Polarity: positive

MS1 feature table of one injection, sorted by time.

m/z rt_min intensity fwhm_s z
459.346 16.04 1.1e2 5 -
553.537 16.04 1.0e2 21 -
469.429 16.04 7.9e1 7 -
476.397 16.04 7.4e1 2 -
429.309 16.04 6.9e1 6 -
547.378 16.04 4.2e1 4 -
705.687 16.04 3.7e1 5 -
603.525 16.05 1.3e2 4 -
512.409 16.05 1.2e2 4 -
467.416 16.05 1.0e2 12 -
511.489 16.05 9.6e1 16 -
353.284 16.05 7.1e1 13 -
539.421 16.05 6.8e1 5 -
698.593 16.05 6.4e1 4 -
470.447 16.05 6.4e1 6 -
460.366 16.05 5.9e1 7 -
500.398 16.05 5.6e1 4 -
352.298 16.05 4.5e1 5 -
322.290 16.05 4.2e1 12 -
542.553 16.05 4.1e1 7 -
395.336 16.05 4.0e1 7 -
477.404 16.06 1.3e2 9 -
568.565 16.06 1.2e2 5 -
558.477 16.06 1.1e2 6 -
616.565 16.06 8.6e1 7 -
483.445 16.06 8.6e1 4 -
457.344 16.06 7.9e1 24 -
619.574 16.06 7.9e1 3 -
490.420 16.06 7.3e1 8 -
565.449 16.06 6.8e1 4 -
678.667 16.06 5.9e1 5 -
458.350 16.06 5.2e1 6 -
393.311 16.06 5.0e1 5 -
637.636 16.06 4.9e1 5 -
602.434 16.06 3.5e1 5 -
493.436 16.07 1.3e2 36 -
612.524 16.07 1.1e2 3 -
702.532 16.07 1.1e2 11 -
599.490 16.07 9.4e1 3 -
391.290 16.07 8.1e1 5 -
